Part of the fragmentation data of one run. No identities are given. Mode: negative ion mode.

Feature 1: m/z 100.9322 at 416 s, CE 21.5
100.9322 / 100
70.9226 / 1
70.9184 / 1

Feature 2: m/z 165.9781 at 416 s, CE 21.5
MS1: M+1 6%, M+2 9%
165.9781 / 100
134.0057 / 1
70.8763 / 1
57.9746 / 1

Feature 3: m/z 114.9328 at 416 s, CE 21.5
114.9328 / 100
99.9244 / 68
97.9300 / 10
68.9942 / 13

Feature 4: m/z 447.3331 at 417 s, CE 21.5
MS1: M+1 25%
252.9939 / 34
183.8332 / 33
112.9843 / 100
72.9479 / 29
67.0242 / 31

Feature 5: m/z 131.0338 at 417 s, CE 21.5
131.0336 / 14
113.9249 / 100
113.0229 / 4
99.9243 / 21
98.9379 / 5
87.0437 / 24
85.0645 / 12
75.0222 / 3

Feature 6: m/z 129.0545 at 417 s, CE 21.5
129.0542 / 33
99.9243 / 98
97.9298 / 21
85.0279 / 100
84.9839 / 34

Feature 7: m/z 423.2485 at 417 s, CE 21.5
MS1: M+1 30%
423.2475 / 100
295.8457 / 3
259.0548 / 3
241.0435 / 6
163.0325 / 4
138.9625 / 3

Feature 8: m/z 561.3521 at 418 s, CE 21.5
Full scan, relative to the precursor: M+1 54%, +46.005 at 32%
561.3513 / 6
163.0325 / 100
158.9744 / 5
70.9138 / 3

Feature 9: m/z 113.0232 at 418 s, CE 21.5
69.0950 / 4
68.9942 / 100

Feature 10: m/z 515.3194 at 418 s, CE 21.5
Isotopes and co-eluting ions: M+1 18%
112.9842 / 100
68.9943 / 10

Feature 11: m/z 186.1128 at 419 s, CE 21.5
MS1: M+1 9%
186.1128 / 100
169.0852 / 3
158.8919 / 15
142.8971 / 9
125.0959 / 58
115.9197 / 3
71.0054 / 4
71.0013 / 7
65.9970 / 2

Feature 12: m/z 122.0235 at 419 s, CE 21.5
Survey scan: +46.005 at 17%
122.0235 / 100
95.0124 / 6
94.0285 / 35
76.8749 / 5

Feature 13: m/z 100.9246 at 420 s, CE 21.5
100.9660 / 1
100.9322 / 100
100.9247 / 23
100.9018 / 1
99.9244 / 29

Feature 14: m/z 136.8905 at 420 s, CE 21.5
136.8905 / 100
93.0331 / 20
85.0409 / 1
77.9046 / 1
70.0547 / 1
69.0288 / 4
69.0247 / 28

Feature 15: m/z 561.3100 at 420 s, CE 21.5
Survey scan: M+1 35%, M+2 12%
163.0325 / 100
158.9745 / 12
115.9194 / 5

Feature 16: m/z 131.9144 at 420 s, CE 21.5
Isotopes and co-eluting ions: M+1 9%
115.9194 / 100
100.9322 / 6
99.9243 / 6

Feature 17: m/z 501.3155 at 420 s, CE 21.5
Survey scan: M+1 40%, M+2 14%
501.3121 / 100
483.2369 / 4
337.0612 / 2
263.1402 / 1
257.2377 / 3
256.2355 / 2
244.1269 / 2
188.0995 / 1
187.0967 / 2
163.0324 / 10
148.0237 / 1
131.0598 / 2
125.0955 / 3
115.9191 / 8
112.9843 / 7
100.9320 / 2
80.0948 / 1

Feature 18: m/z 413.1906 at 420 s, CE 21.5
385.2684 / 54
351.2816 / 4
194.0149 / 44
163.0325 / 100
162.0259 / 8
147.0552 / 15
146.0475 / 4
130.0526 / 5

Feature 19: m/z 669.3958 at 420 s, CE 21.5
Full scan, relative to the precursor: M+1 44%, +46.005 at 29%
669.3929 / 100
619.1337 / 3
592.8956 / 3
590.6469 / 3
583.3907 / 3
523.9998 / 3
407.1628 / 16
389.1541 / 19
361.1579 / 3
344.0073 / 3
333.1272 / 7
305.1314 / 3
287.1233 / 16
167.1342 / 2
163.0325 / 30
147.0548 / 5
71.0053 / 10
71.0011 / 6

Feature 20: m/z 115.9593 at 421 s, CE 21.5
115.9607 / 6
99.9244 / 100

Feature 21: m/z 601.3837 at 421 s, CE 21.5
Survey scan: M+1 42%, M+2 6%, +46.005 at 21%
163.0325 / 100

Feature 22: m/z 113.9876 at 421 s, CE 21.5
113.9877 / 16
97.9299 / 35
69.9976 / 90
68.9943 / 100

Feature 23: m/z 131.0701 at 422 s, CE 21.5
113.9249 / 100
99.9245 / 23
98.9379 / 4
87.0436 / 20
85.0644 / 10
67.0134 / 4

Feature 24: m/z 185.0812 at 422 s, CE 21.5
185.0811 / 65
156.8938 / 90
141.0911 / 100
140.8987 / 59
138.8897 / 8
125.0958 / 31
123.0799 / 12
97.0643 / 8
53.8936 / 6

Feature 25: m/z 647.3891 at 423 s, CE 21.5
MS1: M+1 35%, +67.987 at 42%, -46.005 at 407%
601.3861 / 10
163.0325 / 100
112.9841 / 3
70.9000 / 6

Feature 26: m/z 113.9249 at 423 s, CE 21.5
113.9249 / 100
97.9298 / 12
69.9976 / 29
68.9942 / 35

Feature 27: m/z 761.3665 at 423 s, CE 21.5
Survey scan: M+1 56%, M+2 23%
158.9745 / 100
115.9194 / 46
100.9322 / 16

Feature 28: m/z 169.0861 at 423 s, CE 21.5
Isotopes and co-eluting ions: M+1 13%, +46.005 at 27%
169.0858 / 43
134.8636 / 3
125.0959 / 100
125.0596 / 15
97.0644 / 8
71.0486 / 9

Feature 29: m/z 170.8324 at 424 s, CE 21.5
170.8323 / 100
157.9204 / 2
128.0711 / 2
127.1114 / 2
127.0750 / 24
109.0651 / 3
59.0124 / 2
54.9273 / 2

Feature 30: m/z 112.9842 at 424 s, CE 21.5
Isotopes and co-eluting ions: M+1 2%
112.9843 / 10
68.9943 / 100

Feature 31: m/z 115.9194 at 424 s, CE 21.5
115.9194 / 100
99.9244 / 10
70.5828 / 2

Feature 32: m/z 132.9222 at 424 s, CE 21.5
132.9222 / 19
116.9197 / 4
115.9194 / 100
100.9321 / 8

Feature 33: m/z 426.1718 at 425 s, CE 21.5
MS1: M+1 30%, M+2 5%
381.1740 / 100
144.9223 / 43
116.9274 / 4
115.9194 / 36
100.9322 / 17
99.9244 / 63

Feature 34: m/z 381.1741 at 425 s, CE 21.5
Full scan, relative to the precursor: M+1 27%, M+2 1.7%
381.1740 / 100
369.1746 / 1
339.0741 / 1
337.1842 / 1
163.0327 / 1
116.9272 / 8
115.9193 / 1
99.9244 / 1

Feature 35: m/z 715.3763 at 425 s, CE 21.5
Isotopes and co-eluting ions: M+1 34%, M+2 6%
112.9842 / 100
68.9942 / 14

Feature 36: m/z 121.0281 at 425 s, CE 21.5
121.0282 / 100
94.0286 / 5
71.0337 / 10

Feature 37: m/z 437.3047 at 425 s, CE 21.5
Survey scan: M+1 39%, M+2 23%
386.8830 / 36
165.1704 / 44
112.9842 / 100

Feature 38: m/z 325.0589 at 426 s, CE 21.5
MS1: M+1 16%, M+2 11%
325.0589 / 100
307.2231 / 2
163.0324 / 15
162.0247 / 27

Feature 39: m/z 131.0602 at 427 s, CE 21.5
131.0603 / 100
113.9250 / 49
99.9243 / 13
98.9378 / 3
87.8618 / 2
87.0437 / 14
85.0646 / 7
59.0123 / 4

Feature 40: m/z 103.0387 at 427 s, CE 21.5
103.0389 / 48
100.9312 / 17
100.9248 / 62
99.9247 / 27
99.0096 / 11
70.9700 / 61
57.0332 / 100

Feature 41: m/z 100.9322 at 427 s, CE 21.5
100.9631 / 1
100.9322 / 100
100.9247 / 21
100.8981 / 1
99.9243 / 26

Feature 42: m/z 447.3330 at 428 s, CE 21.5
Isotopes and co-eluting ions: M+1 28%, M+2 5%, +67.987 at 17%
289.2943 / 20
287.3340 / 19
283.2644 / 47
166.1282 / 18
112.9841 / 61
70.9208 / 100
67.0324 / 17

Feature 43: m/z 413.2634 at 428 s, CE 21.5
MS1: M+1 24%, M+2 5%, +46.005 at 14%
413.2635 / 100
385.2688 / 19
351.2810 / 1
194.0150 / 9
163.0326 / 36
162.0243 / 3
147.0555 / 6
70.8806 / 1

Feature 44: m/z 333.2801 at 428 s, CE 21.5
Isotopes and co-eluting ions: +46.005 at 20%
333.2800 / 100
274.9648 / 2
254.8928 / 2
254.0059 / 1
247.2784 / 1
243.8239 / 10
242.8229 / 9
222.7445 / 2
183.8972 / 2
163.0316 / 2
139.9067 / 4
62.0546 / 2

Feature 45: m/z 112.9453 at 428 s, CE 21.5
68.9943 / 100

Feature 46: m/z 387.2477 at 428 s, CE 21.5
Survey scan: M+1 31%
387.2480 / 100
359.2523 / 20
253.9901 / 4
233.0394 / 3
163.0323 / 45
147.0551 / 5

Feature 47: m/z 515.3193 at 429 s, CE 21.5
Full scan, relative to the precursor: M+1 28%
112.9842 / 100
68.9942 / 10

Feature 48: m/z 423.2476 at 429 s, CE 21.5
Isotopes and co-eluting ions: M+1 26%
423.2477 / 100
241.0439 / 1
163.0332 / 1
138.9157 / 1

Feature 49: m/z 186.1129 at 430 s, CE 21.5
186.1127 / 100
169.0870 / 2
158.8917 / 13
142.8968 / 10
140.1463 / 2
125.0959 / 60
95.8684 / 2
58.9137 / 2

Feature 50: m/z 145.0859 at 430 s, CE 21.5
116.9273 / 3
116.9194 / 10
115.9194 / 100
101.9323 / 9
101.0594 / 3
100.9322 / 70
99.9243 / 5
83.0486 / 3
71.0025 / 5

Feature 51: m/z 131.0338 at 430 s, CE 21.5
131.0337 / 18
113.9249 / 100
111.8545 / 4
99.9244 / 34
98.9379 / 7
87.0436 / 25
85.0646 / 10
69.0331 / 4
53.9808 / 5

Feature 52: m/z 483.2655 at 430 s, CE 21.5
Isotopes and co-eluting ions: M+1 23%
483.2634 / 14
351.1970 / 67
350.1404 / 6
348.0312 / 5
275.8445 / 6
158.9746 / 5
131.0603 / 100
112.8572 / 6
53.9868 / 5

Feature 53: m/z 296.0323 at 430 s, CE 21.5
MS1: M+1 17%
296.0323 / 100
220.2605 / 2
77.1024 / 2

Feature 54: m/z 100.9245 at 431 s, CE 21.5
100.9247 / 100
69.0270 / 22
69.0228 / 5

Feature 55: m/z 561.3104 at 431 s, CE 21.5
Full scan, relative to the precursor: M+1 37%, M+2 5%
163.0325 / 100
158.9745 / 37
115.9194 / 14
100.9322 / 6

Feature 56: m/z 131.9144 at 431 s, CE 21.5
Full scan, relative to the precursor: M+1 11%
115.9194 / 100
100.9322 / 6
99.9244 / 6

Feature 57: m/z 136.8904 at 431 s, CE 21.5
136.8906 / 100
93.0331 / 19
70.9166 / 3
70.9125 / 5

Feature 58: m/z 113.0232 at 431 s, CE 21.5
68.9942 / 100

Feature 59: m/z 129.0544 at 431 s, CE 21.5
129.0539 / 37
101.0227 / 24
99.9245 / 100
85.0280 / 61
84.9371 / 31
52.9836 / 19

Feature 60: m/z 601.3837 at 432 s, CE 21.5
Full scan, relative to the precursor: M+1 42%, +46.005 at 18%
163.0325 / 100

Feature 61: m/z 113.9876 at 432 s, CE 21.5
113.9876 / 19
97.9298 / 37
69.9976 / 86
68.9943 / 100

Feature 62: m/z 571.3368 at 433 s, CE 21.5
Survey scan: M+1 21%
233.1116 / 100

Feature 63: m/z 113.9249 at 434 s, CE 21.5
113.9249 / 100
97.9299 / 10
71.0693 / 3
69.9976 / 26
68.9943 / 29

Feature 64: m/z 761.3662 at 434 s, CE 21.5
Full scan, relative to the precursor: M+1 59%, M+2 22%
163.0321 / 4
158.9745 / 100
115.9194 / 48
100.9323 / 18
68.9426 / 30
68.9384 / 12

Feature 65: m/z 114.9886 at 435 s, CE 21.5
99.9244 / 100
97.9299 / 11
68.9943 / 10

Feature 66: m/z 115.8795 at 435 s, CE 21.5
115.8769 / 5
99.9244 / 100

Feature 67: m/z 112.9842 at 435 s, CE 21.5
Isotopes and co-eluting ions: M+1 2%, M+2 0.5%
112.9842 / 9
68.9942 / 100

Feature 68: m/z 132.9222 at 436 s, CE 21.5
132.9222 / 20
116.9195 / 6
115.9194 / 100
100.9322 / 9

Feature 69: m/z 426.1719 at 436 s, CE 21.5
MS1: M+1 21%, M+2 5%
381.1742 / 100
299.1175 / 4
234.9876 / 3
144.9224 / 38
116.9269 / 4
115.9194 / 33
100.9323 / 13
100.9249 / 4
99.9244 / 53

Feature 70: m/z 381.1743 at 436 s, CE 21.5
381.1737 / 100
339.0745 / 7
337.1801 / 1
337.0667 / 1
218.9348 / 1
163.0323 / 4
116.9270 / 8
115.9193 / 1
105.9612 / 1
99.9250 / 1
94.0587 / 1

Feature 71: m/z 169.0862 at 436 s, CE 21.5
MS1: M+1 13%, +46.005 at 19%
169.0860 / 48
125.0958 / 100
125.0595 / 5
97.0642 / 10
71.0487 / 7

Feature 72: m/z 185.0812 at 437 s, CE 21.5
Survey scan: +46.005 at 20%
185.0811 / 70
171.0284 / 8
156.8936 / 100
141.0908 / 97
141.0550 / 9
140.8990 / 50
125.0960 / 21
92.9582 / 8
75.9138 / 7
72.8870 / 7

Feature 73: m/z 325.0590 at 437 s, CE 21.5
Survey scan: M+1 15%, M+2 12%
325.0590 / 100
264.9123 / 1
201.7888 / 1
163.0326 / 15
162.0248 / 31
161.0159 / 1
152.8884 / 1

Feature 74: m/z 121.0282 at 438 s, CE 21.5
121.0282 / 100
99.9538 / 2
94.0283 / 5
77.9242 / 2

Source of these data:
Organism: Solanum lycopersicum
Mass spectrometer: Thermo Q Exactive Plus Orbitrap
Material: roots
Extract: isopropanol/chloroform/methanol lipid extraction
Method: C30 reversed phase, negative mode
Strain: Moneymaker
Treatment: control (no waterlogging)
This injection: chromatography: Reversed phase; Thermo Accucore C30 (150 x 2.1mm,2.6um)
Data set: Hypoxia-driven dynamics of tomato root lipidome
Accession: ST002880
